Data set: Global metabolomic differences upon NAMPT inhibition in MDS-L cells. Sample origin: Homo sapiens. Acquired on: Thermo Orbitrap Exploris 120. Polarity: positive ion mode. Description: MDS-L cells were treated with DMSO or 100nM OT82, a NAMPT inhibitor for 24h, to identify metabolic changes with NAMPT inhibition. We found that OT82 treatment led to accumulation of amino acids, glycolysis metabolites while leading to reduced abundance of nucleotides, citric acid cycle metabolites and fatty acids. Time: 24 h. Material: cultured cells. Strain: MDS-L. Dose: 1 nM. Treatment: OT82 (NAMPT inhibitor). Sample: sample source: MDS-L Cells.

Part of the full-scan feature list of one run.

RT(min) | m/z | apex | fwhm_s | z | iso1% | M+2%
1.89 | 170.096 | 1.7e5 | 22 | - | - | -
1.89 | 496.340 | 1.3e5 | 5 | - | - | -
1.89 | 157.988 | 1.2e5 | 6 | - | - | -
1.89 | 91.006 | 1.1e5 | 2 | - | - | -
1.89 | 260.149 | 1.1e5 | 4 | - | - | -
1.89 | 167.107 | 9.7e4 | 7 | - | - | -
1.89 | 137.133 | 4.4e5 | 2 | - | - | -
1.89 | 213.112 | 1.3e5 | 4 | - | - | -
1.89 | 271.152 | 1.1e5 | 2 | - | - | -
1.89 | 186.222 | 1.1e5 | 1 | - | - | -
1.89 | 243.123 | 1.0e5 | 3 | - | - | -
1.89 | 112.967 | 9.9e4 | 9 | - | - | -
1.89 | 209.117 | 9.2e4 | 1 | - | - | -
1.89 | 160.043 | 9.1e4 | 2 | - | - | -
1.89 | 109.524 | 7.5e4 | 12 | - | - | -
1.89 | 241.107 | 7.0e4 | 4 | - | - | -
1.89 | 112.520 | 4.1e5 | 3 | - | - | -
1.89 | 126.972 | 1.7e5 | 8 | - | - | -
1.89 | 124.039 | 1.2e5 | 6 | - | - | -
1.89 | 225.112 | 1.0e5 | 6 | - | - | -
1.89 | 235.094 | 9.6e4 | 4 | - | - | -
1.89 | 105.520 | 9.4e4 | 5 | - | - | -
1.89 | 184.485 | 9.1e4 | 4 | - | - | -
1.89 | 181.122 | 7.8e4 | 8 | - | - | -
1.89 | 441.189 | 6.9e4 | 5 | - | - | -
1.89 | 288.181 | 6.8e4 | 5 | - | - | -
1.90 | 195.993 | 3.3e5 | 13 | - | - | -
1.90 | 100.014 | 2.1e5 | 8 | - | - | -
1.90 | 253.177 | 1.7e5 | 1 | - | - | -
1.90 | 133.975 | 1.0e5 | 9 | - | - | -
1.90 | 177.164 | 9.6e4 | 1 | - | - | -
1.90 | 187.096 | 9.4e4 | 4 | - | - | -
1.90 | 113.528 | 8.1e4 | 5 | - | - | -
1.90 | 130.905 | 6.4e4 | 5 | - | - | -
1.90 | 139.963 | 6.1e4 | 10 | - | - | -
1.90 | 334.186 | 2.4e5 | 3 | - | - | -
1.90 | 198.149 | 2.2e5 | 1 | - | - | -
1.90 | 167.999 | 2.1e5 | 10 | - | - | -
1.90 | 110.519 | 2.1e5 | 12 | - | - | -
1.90 | 238.141 | 1.5e5 | 1 | - | - | -
1.90 | 216.159 | 1.5e5 | 1 | - | - | -
1.90 | 325.162 | 1.3e5 | 8 | - | - | -
1.90 | 140.996 | 1.2e5 | 10 | - | - | -
1.90 | 183.988 | 1.1e5 | 2 | - | - | -
1.90 | 357.152 | 9.8e4 | 2 | - | - | -
1.90 | 109.516 | 7.4e4 | 5 | - | - | -
1.90 | 92.504 | 7.1e4 | 2 | - | - | -
1.90 | 119.029 | 7.0e4 | 6 | - | - | -
1.90 | 213.149 | 5.9e4 | 4 | - | - | -
1.91 | 456.126 | 4.7e5 | 2 | - | - | -
1.91 | 262.238 | 3.3e5 | 1 | - | - | -
1.91 | 158.986 | 3.3e5 | 11 | - | - | -
1.91 | 360.751 | 1.4e5 | 2 | - | - | -
1.91 | 78.999 | 9.9e4 | 7 | - | - | -
1.91 | 273.097 | 9.7e4 | 7 | - | - | -
1.91 | 362.217 | 9.2e4 | 3 | - | - | -
1.91 | 158.190 | 8.3e4 | 1 | - | - | -
1.91 | 97.065 | 8.2e4 | 4 | - | - | -
1.91 | 172.006 | 6.4e4 | 12 | - | - | -
1.91 | 260.222 | 2.4e5 | 2 | - | - | -
1.91 | 299.149 | 2.1e5 | 3 | - | - | -
1.91 | 267.156 | 1.7e5 | 2 | - | - | -
1.91 | 277.105 | 1.3e5 | 3 | - | - | -
1.91 | 313.163 | 1.2e5 | 4 | - | - | -
1.91 | 178.991 | 1.2e5 | 8 | - | - | -
1.91 | 351.142 | 8.7e4 | 7 | - | - | -
1.91 | 153.055 | 7.5e4 | 3 | - | - | -
1.91 | 309.206 | 6.3e4 | 1 | - | - | -
1.91 | 165.091 | 5.7e4 | 5 | - | - | -
1.91 | 128.107 | 5.6e4 | 5 | - | - | -
1.91 | 187.126 | 5.6e4 | 11 | - | - | -
1.92 | 229.141 | 3.1e5 | 3 | - | - | -
1.92 | 244.227 | 2.6e5 | 1 | - | - | -
1.92 | 89.008 | 2.1e5 | 9 | - | - | -
1.92 | 345.227 | 1.7e5 | 1 | - | - | -
1.92 | 116.524 | 1.3e5 | 7 | - | - | -
1.92 | 309.131 | 1.2e5 | 6 | - | - | -
1.92 | 199.169 | 1.0e5 | 2 | - | - | -
1.92 | 327.142 | 7.1e4 | 3 | - | - | -
1.92 | 223.094 | 6.6e4 | 1 | - | - | -
1.92 | 69.994 | 6.3e4 | 4 | - | - | -
1.92 | 101.012 | 5.7e4 | 3 | - | - | -
1.92 | 183.988 | 1.0e5 | 5 | - | - | -
1.92 | 181.988 | 7.7e4 | 9 | - | - | -
1.92 | 272.149 | 7.5e4 | 2 | - | - | -
1.92 | 193.122 | 7.2e4 | 4 | - | - | -
1.92 | 149.988 | 7.2e4 | 6 | - | - | -
1.92 | 151.112 | 5.7e4 | 2 | - | - | -
1.92 | 332.171 | 5.7e4 | 1 | - | - | -
1.92 | 207.099 | 5.1e4 | 3 | - | - | -
1.92 | 297.133 | 5.1e4 | 2 | - | - | -
1.93 | 111.519 | 4.8e5 | 12 | - | - | -
1.93 | 279.120 | 3.3e5 | 3 | 1 | 18 | -
1.93 | 274.165 | 2.5e5 | 2 | - | - | -
1.93 | 112.528 | 2.4e5 | 9 | - | - | -
1.93 | 302.196 | 1.4e5 | 2 | - | - | -
1.93 | 309.227 | 1.4e5 | 2 | - | - | -
1.93 | 239.128 | 8.9e4 | 4 | - | - | -
1.93 | 133.033 | 6.2e4 | 4 | - | - | -
1.93 | 136.062 | 5.1e4 | 2 | - | - | -
1.93 | 101.096 | 4.7e4 | 2 | - | - | -
1.93 | 176.952 | 4.5e4 | 3 | - | - | -
1.93 | 186.981 | 3.9e5 | 13 | - | - | -
1.93 | 331.209 | 2.5e5 | 1 | - | - | -
1.93 | 152.995 | 1.7e5 | 14 | - | - | -
1.93 | 119.528 | 1.6e5 | 8 | - | - | -
1.93 | 239.089 | 1.3e5 | 3 | - | - | -
1.93 | 454.293 | 1.1e5 | 3 | - | - | -
1.93 | 383.168 | 8.6e4 | 4 | - | - | -
1.93 | 395.168 | 7.6e4 | 8 | - | - | -
1.93 | 223.132 | 5.6e4 | 4 | - | - | -
1.93 | 414.270 | 5.4e4 | 2 | - | - | -
1.93 | 90.009 | 3.4e5 | 11 | - | - | -
1.93 | 876.318 | 2.4e5 | 5 | - | - | -
1.93 | 875.917 | 2.1e5 | 5 | - | - | -
1.93 | 145.122 | 1.8e5 | 2 | - | - | -
1.93 | 293.136 | 1.6e5 | 6 | - | - | -
1.93 | 251.125 | 1.5e5 | 4 | - | - | -
1.93 | 281.136 | 1.0e5 | 4 | - | - | -
1.93 | 127.075 | 7.8e4 | 3 | - | - | -
1.93 | 89.060 | 6.4e4 | 1 | - | - | -
1.93 | 283.154 | 6.2e4 | 2 | - | - | -
1.93 | 150.996 | 6.0e4 | 3 | - | - | -
1.93 | 393.152 | 6.0e4 | 5 | - | - | -
1.93 | 226.012 | 5.4e4 | 5 | - | - | -
1.94 | 91.505 | 4.5e5 | 14 | - | - | -
1.94 | 876.118 | 2.8e5 | 5 | - | - | -
1.94 | 141.983 | 2.4e5 | 11 | - | - | -
1.94 | 876.519 | 1.4e5 | 7 | - | - | -
1.94 | 337.162 | 1.3e5 | 8 | - | - | -
1.94 | 875.717 | 1.2e5 | 6 | - | - | -
1.94 | 153.091 | 1.2e5 | 5 | - | - | -
1.94 | 257.137 | 1.2e5 | 3 | - | - | -
1.94 | 107.071 | 8.3e4 | 2 | - | - | -
1.94 | 153.993 | 6.5e4 | 4 | - | - | -
1.94 | 142.991 | 5.6e4 | 7 | - | - | -
1.94 | 212.165 | 3.2e5 | 1 | - | - | -
1.94 | 230.175 | 2.0e5 | 1 | - | - | -
1.94 | 279.156 | 1.8e5 | 5 | - | - | -
1.94 | 252.157 | 1.6e5 | 1 | - | - | -
1.94 | 199.094 | 1.5e5 | 2 | - | - | -
1.94 | 207.159 | 1.1e5 | 4 | - | - | -
1.94 | 291.120 | 9.6e4 | 6 | - | - | -
1.94 | 309.167 | 8.9e4 | 13 | - | - | -
1.94 | 425.138 | 8.5e4 | 1 | - | - | -
1.94 | 177.127 | 6.2e4 | 2 | - | - | -
1.94 | 131.930 | 5.7e4 | 4 | - | - | -
1.94 | 185.997 | 5.6e4 | 6 | - | - | -
1.94 | 401.216 | 4.2e4 | 1 | - | - | -
1.95 | 367.209 | 2.4e5 | 5 | 1 | 18 | -
1.95 | 544.340 | 1.8e5 | 4 | - | - | -
1.95 | 303.120 | 1.4e5 | 3 | - | - | -
1.95 | 876.919 | 1.4e5 | 2 | - | - | -
1.95 | 143.959 | 8.8e4 | 11 | - | - | -
1.95 | 113.519 | 7.0e4 | 4 | - | - | -
1.95 | 262.165 | 5.3e4 | 1 | - | - | -
1.95 | 196.017 | 5.2e4 | 6 | - | - | -
1.95 | 163.991 | 4.8e4 | 2 | - | - | -
1.95 | 241.204 | 4.0e4 | 2 | - | - | -
1.95 | 346.186 | 3.9e4 | 2 | - | - | -
1.95 | 353.157 | 2.3e5 | 3 | 1 | 22 | -
1.95 | 211.169 | 1.6e5 | 1 | - | - | -
1.95 | 327.217 | 1.2e5 | 3 | - | - | -
1.95 | 269.139 | 1.2e5 | 5 | - | - | -
1.95 | 185.989 | 7.0e4 | 4 | - | - | -
1.95 | 239.164 | 6.4e4 | 11 | - | - | -
1.95 | 329.194 | 5.4e4 | 2 | - | - | -
1.95 | 286.165 | 5.3e4 | 4 | - | - | -
1.95 | 102.092 | 4.2e4 | 2 | - | - | -
1.96 | 119.014 | 3.1e5 | 15 | - | - | -
1.96 | 133.530 | 8.2e4 | 9 | - | - | -
1.96 | 264.157 | 7.7e4 | 1 | - | - | -
1.96 | 363.142 | 5.6e4 | 3 | - | - | -
1.96 | 347.147 | 5.6e4 | 5 | - | - | -
1.96 | 233.078 | 3.6e5 | 2 | - | - | -
1.96 | 114.017 | 2.1e5 | 10 | - | - | -
1.96 | 209.013 | 1.5e5 | 11 | - | - | -
1.96 | 876.719 | 1.2e5 | 5 | - | - | -
1.96 | 249.110 | 8.6e4 | 4 | - | - | -
1.96 | 239.125 | 6.8e4 | 2 | - | - | -
1.96 | 281.172 | 5.6e4 | 4 | - | - | -
1.96 | 354.932 | 5.1e4 | 5 | - | - | -
1.97 | 129.128 | 2.5e5 | 2 | - | - | -
1.97 | 205.060 | 2.3e5 | 1 | - | - | -
1.97 | 502.293 | 1.5e5 | 8 | - | - | -
1.97 | 281.138 | 1.3e5 | 2 | - | - | -
1.97 | 132.035 | 1.3e5 | 8 | - | - | -
1.97 | 155.047 | 1.3e5 | 1 | - | - | -
1.97 | 365.157 | 1.2e5 | 5 | - | - | -
1.97 | 339.179 | 9.4e4 | 8 | - | - | -
1.97 | 268.063 | 8.8e4 | 2 | - | - | -
1.97 | 435.199 | 7.4e4 | 8 | - | - | -
1.97 | 296.256 | 7.4e4 | 1 | - | - | -
1.97 | 377.157 | 6.5e4 | 9 | - | - | -
1.97 | 367.132 | 4.8e5 | 1 | - | - | -
1.97 | 109.522 | 4.5e5 | 14 | - | - | -
1.97 | 522.356 | 2.5e5 | 3 | 1 | 26 | -
1.97 | 301.285 | 1.8e5 | 2 | - | - | -
1.97 | 216.196 | 1.5e5 | 1 | - | - | -
1.97 | 237.043 | 1.4e5 | 2 | - | - | -
1.97 | 352.132 | 1.3e5 | 2 | - | - | -
1.97 | 179.107 | 1.2e5 | 4 | - | - | -
1.97 | 318.300 | 9.5e4 | 2 | - | - | -
1.97 | 423.199 | 8.9e4 | 6 | - | - | -
1.97 | 114.037 | 8.9e4 | 1 | - | - | -
1.97 | 238.041 | 8.7e4 | 1 | - | - | -
1.97 | 235.045 | 7.2e4 | 2 | - | - | -
1.97 | 330.191 | 6.6e4 | 6 | - | - | -
1.97 | 217.081 | 6.4e4 | 1 | - | - | -
1.97 | 478.058 | 6.1e4 | 2 | - | - | -
1.97 | 360.202 | 6.0e4 | 5 | - | - | -
1.97 | 439.194 | 5.4e4 | 6 | - | - | -
1.97 | 314.196 | 4.9e4 | 3 | - | - | -
1.97 | 225.149 | 4.9e4 | 4 | - | - | -
1.97 | 123.964 | 4.1e4 | 2 | - | - | -
1.98 | 130.522 | 3.1e5 | 14 | - | - | -
1.98 | 217.527 | 2.5e5 | 2 | - | - | -
1.98 | 435.031 | 1.8e5 | 2 | - | - | -
1.98 | 256.556 | 1.7e5 | 2 | - | - | -
1.98 | 323.146 | 1.6e5 | 9 | - | - | -
1.98 | 204.022 | 1.6e5 | 2 | - | - | -
1.98 | 298.016 | 1.4e5 | 2 | - | - | -
1.98 | 195.016 | 1.1e5 | 2 | - | - | -
1.98 | 318.191 | 1.1e5 | 3 | - | - | -
1.98 | 380.164 | 1.0e5 | 1 | - | - | -
1.98 | 283.154 | 9.3e4 | 4 | - | - | -
1.98 | 323.183 | 8.3e4 | 9 | - | - | -
1.98 | 466.329 | 8.2e4 | 8 | - | - | -
1.98 | 197.117 | 7.5e4 | 6 | - | - | -
1.98 | 320.207 | 7.5e4 | 3 | - | - | -
1.98 | 411.199 | 7.1e4 | 4 | - | - | -
1.98 | 316.176 | 6.9e4 | 8 | - | - | -
1.98 | 437.030 | 6.9e4 | 2 | - | - | -
1.98 | 409.183 | 6.8e4 | 9 | - | - | -
1.98 | 224.989 | 6.8e4 | 15 | - | - | -
1.98 | 346.223 | 6.6e4 | 7 | - | - | -
1.98 | 360.238 | 6.1e4 | 9 | - | - | -
1.98 | 143.107 | 6.0e4 | 9 | - | - | -
1.98 | 111.117 | 5.9e4 | 2 | - | - | -
1.98 | 307.111 | 5.6e4 | 1 | - | - | -
1.98 | 476.058 | 5.3e4 | 1 | - | - | -
1.98 | 379.070 | 3.2e5 | 2 | - | - | -
1.98 | 222.146 | 2.4e5 | 2 | - | - | -
1.98 | 295.151 | 2.3e5 | 4 | - | - | -
1.98 | 200.165 | 2.0e5 | 2 | - | - | -
1.98 | 307.152 | 1.7e5 | 5 | - | - | -
1.98 | 216.031 | 1.7e5 | 2 | - | - | -
1.98 | 401.266 | 1.5e5 | 9 | - | - | -
1.98 | 383.204 | 1.3e5 | 10 | - | - | -
1.98 | 385.183 | 1.3e5 | 3 | - | - | -
1.98 | 369.189 | 1.0e5 | 6 | - | - | -
1.98 | 300.181 | 8.6e4 | 4 | - | - | -
1.98 | 393.188 | 8.3e4 | 7 | - | - | -
1.98 | 455.226 | 7.8e4 | 2 | - | - | -
1.98 | 384.296 | 7.5e4 | 1 | - | - | -
1.98 | 447.057 | 7.5e4 | 2 | - | - | -
1.98 | 285.170 | 6.7e4 | 6 | - | - | -
1.98 | 407.168 | 6.4e4 | 7 | - | - | -
1.98 | 374.217 | 6.4e4 | 8 | - | - | -
1.98 | 215.128 | 6.3e4 | 4 | - | - | -
1.98 | 421.183 | 6.1e4 | 9 | - | - | -
1.98 | 676.547 | 5.9e4 | 8 | - | - | -
1.98 | 344.207 | 5.4e4 | 8 | - | - | -
1.98 | 229.144 | 5.3e4 | 2 | - | - | -
1.98 | 433.183 | 5.0e4 | 4 | - | - | -
1.98 | 503.296 | 4.6e4 | 5 | - | - | -
1.98 | 207.018 | 4.3e5 | 11 | - | - | -
1.98 | 362.217 | 3.5e5 | 2 | 1 | 28 | -
1.98 | 480.309 | 2.8e5 | 3 | 1 | 27 | -
1.98 | 405.285 | 2.1e5 | 2 | - | - | -
1.98 | 327.180 | 1.8e5 | 3 | - | - | -
1.98 | 390.248 | 1.4e5 | 2 | - | - | -
1.98 | 184.001 | 1.1e5 | 11 | - | - | -
1.98 | 389.251 | 1.1e5 | 2 | - | - | -
1.98 | 349.162 | 1.1e5 | 9 | - | - | -
1.98 | 305.136 | 1.1e5 | 5 | - | - | -
1.98 | 448.291 | 1.0e5 | 20 | - | - | -
1.98 | 255.159 | 9.7e4 | 6 | - | - | -
1.98 | 207.124 | 7.8e4 | 2 | - | - | -
1.98 | 449.215 | 6.7e4 | 8 | - | - | -
1.98 | 297.242 | 6.1e4 | 8 | - | - | -
1.98 | 372.202 | 5.6e4 | 3 | - | - | -
1.98 | 311.184 | 4.8e4 | 3 | - | - | -
1.98 | 136.062 | 4.5e4 | 2 | - | - | -
1.99 | 135.081 | 2.2e5 | 2 | - | - | -
1.99 | 165.991 | 1.5e5 | 12 | - | - | -
1.99 | 365.193 | 1.5e5 | 10 | - | - | -
1.99 | 351.178 | 1.3e5 | 9 | - | - | -
1.99 | 401.761 | 1.3e5 | 8 | - | - | -
1.99 | 383.147 | 9.9e4 | 3 | - | - | -
1.99 | 353.194 | 8.9e4 | 11 | - | - | -
1.99 | 87.081 | 8.8e4 | 3 | - | - | -
1.99 | 407.204 | 7.9e4 | 9 | - | - | -
1.99 | 397.184 | 6.5e4 | 8 | - | - | -
1.99 | 175.090 | 6.3e4 | 2 | - | - | -
1.99 | 101.011 | 6.1e4 | 3 | - | - | -
1.99 | 198.185 | 6.0e4 | 1 | - | - | -
1.99 | 261.110 | 5.8e4 | 2 | - | - | -
1.99 | 161.970 | 5.1e4 | 2 | - | - | -
1.99 | 241.180 | 4.4e4 | 4 | - | - | -
1.99 | 132.531 | 4.6e5 | 12 | - | - | -
1.99 | 387.274 | 2.6e5 | 2 | - | - | -
1.99 | 397.325 | 9.3e4 | 12 | - | - | -
1.99 | 391.173 | 6.9e4 | 8 | - | - | -
1.99 | 221.115 | 6.1e4 | 4 | - | - | -
1.99 | 153.993 | 5.4e4 | 7 | - | - | -
1.99 | 114.055 | 4.1e4 | 3 | - | - | -
2.00 | 171.149 | 2.9e5 | 15 | - | - | -
2.00 | 379.173 | 1.2e5 | 8 | - | - | -
2.00 | 422.311 | 1.1e5 | 1 | - | - | -
2.00 | 494.324 | 9.5e4 | 4 | - | - | -
2.00 | 237.149 | 7.6e4 | 5 | - | - | -
2.00 | 319.151 | 7.5e4 | 6 | - | - | -
2.00 | 297.168 | 6.6e4 | 6 | - | - | -
2.00 | 361.162 | 5.6e4 | 8 | - | - | -
2.00 | 363.141 | 4.8e4 | 2 | - | - | -
2.00 | 137.988 | 4.8e4 | 3 | - | - | -
2.00 | 386.217 | 4.1e4 | 5 | - | - | -
2.00 | 400.764 | 2.8e5 | 10 | - | - | -
2.00 | 413.266 | 1.8e5 | 10 | - | - | -
2.00 | 200.237 | 1.3e5 | 2 | - | - | -
2.00 | 701.560 | 9.1e4 | 12 | - | - | -
2.00 | 253.144 | 8.6e4 | 9 | - | - | -
2.00 | 394.242 | 8.1e4 | 9 | - | - | -
2.00 | 451.230 | 6.0e4 | 11 | - | - | -
2.00 | 92.503 | 5.6e4 | 4 | - | - | -
2.00 | 256.263 | 4.0e4 | 2 | - | - | -
2.01 | 244.263 | 3.4e5 | 3 | 1 | 13 | -
2.01 | 705.582 | 2.9e5 | 12 | - | - | -
2.01 | 391.284 | 2.1e5 | 10 | - | - | -
2.01 | 315.178 | 1.1e5 | 2 | - | - | -
2.01 | 405.188 | 7.4e4 | 8 | - | - | -
2.01 | 358.222 | 7.4e4 | 6 | - | - | -
2.01 | 379.209 | 7.0e4 | 9 | - | - | -
2.01 | 258.279 | 6.0e4 | 1 | - | - | -
2.01 | 328.212 | 6.0e4 | 2 | - | - | -
2.01 | 223.169 | 4.6e4 | 2 | - | - | -
2.01 | 402.249 | 4.6e4 | 4 | - | - | -
2.01 | 140.041 | 4.6e4 | 2 | - | - | -
2.01 | 426.218 | 2.1e5 | 19 | - | - | -
2.01 | 199.130 | 1.4e5 | 2 | - | - | -
2.01 | 363.178 | 1.0e5 | 9 | - | - | -
2.01 | 277.141 | 8.3e4 | 7 | - | - | -
2.01 | 437.178 | 7.7e4 | 6 | - | - | -
2.01 | 269.175 | 7.5e4 | 5 | - | - | -
2.01 | 167.986 | 7.0e4 | 9 | - | - | -
2.01 | 316.212 | 4.7e4 | 6 | - | - | -
2.01 | 441.189 | 4.3e4 | 6 | - | - | -
2.02 | 675.544 | 1.3e5 | 11 | - | - | -
2.02 | 706.595 | 1.0e5 | 10 | - | - | -
2.02 | 419.204 | 5.5e4 | 8 | - | - | -
2.02 | 167.107 | 5.0e4 | 5 | - | - | -
2.02 | 311.222 | 4.8e4 | 7 | - | - | -
2.02 | 430.244 | 3.5e4 | 2 | - | - | -
2.02 | 257.057 | 2.2e5 | 2 | - | - | -
2.02 | 274.084 | 2.1e5 | 1 | - | - | -
2.02 | 214.253 | 1.8e5 | 2 | - | - | -
2.02 | 258.170 | 1.6e5 | 3 | - | - | -
2.02 | 321.167 | 1.4e5 | 4 | - | - | -
2.02 | 302.115 | 1.2e5 | 1 | - | - | -
2.02 | 320.066 | 8.9e4 | 1 | - | - | -
2.02 | 108.023 | 7.4e4 | 9 | - | - | -
2.02 | 298.274 | 6.2e4 | 2 | - | - | -
2.02 | 227.201 | 6.0e4 | 3 | - | - | -
2.02 | 344.243 | 5.2e4 | 5 | - | - | -
2.02 | 393.329 | 5.0e4 | 2 | - | - | -
2.02 | 372.238 | 4.9e4 | 4 | - | - | -
2.02 | 186.131 | 2.6e5 | 11 | - | - | -
2.02 | 272.295 | 2.4e5 | 2 | - | - | -
2.02 | 276.269 | 9.0e4 | 2 | - | - | -
2.02 | 213.110 | 8.2e4 | 2 | - | - | -
2.02 | 369.225 | 7.7e4 | 8 | - | - | -
2.02 | 341.196 | 7.5e4 | 8 | - | - | -
2.02 | 399.199 | 7.4e4 | 5 | - | - | -
2.02 | 286.201 | 6.6e4 | 4 | - | - | -
2.02 | 393.298 | 5.0e4 | 5 | - | - | -
2.02 | 388.233 | 4.4e4 | 4 | - | - | -
2.02 | 729.592 | 3.8e4 | 2 | - | - | -
2.02 | 128.071 | 3.7e4 | 4 | - | - | -
2.03 | 381.188 | 3.2e5 | 3 | 1 | 21 | -
2.03 | 438.298 | 1.7e5 | 3 | 1 | 24 | -
2.03 | 258.206 | 1.2e5 | 2 | - | - | -
2.03 | 376.233 | 8.3e4 | 4 | - | - | -
2.03 | 243.159 | 7.1e4 | 2 | - | - | -
2.03 | 191.104 | 6.7e4 | 2 | - | - | -
2.03 | 447.293 | 6.6e4 | 1 | - | - | -
2.03 | 225.149 | 5.6e4 | 5 | - | - | -
2.03 | 334.186 | 5.4e4 | 2 | - | - | -
2.03 | 281.175 | 4.7e4 | 4 | - | - | -
2.03 | 368.132 | 4.4e4 | 2 | - | - | -
2.03 | 346.259 | 4.4e4 | 3 | - | - | -
2.03 | 342.278 | 3.6e4 | 2 | - | - | -
2.03 | 753.562 | 3.5e4 | 2 | - | - | -
2.03 | 451.194 | 3.8e5 | 2 | 1 | 20 | -
2.03 | 214.180 | 2.7e5 | 2 | - | - | -
2.03 | 151.112 | 1.9e5 | 5 | - | - | -
2.03 | 746.606 | 1.8e5 | 13 | - | - | -
2.03 | 393.740 | 1.5e5 | 13 | - | - | -
2.03 | 169.122 | 1.3e5 | 5 | - | - | -
2.03 | 437.215 | 7.4e4 | 8 | - | - | -
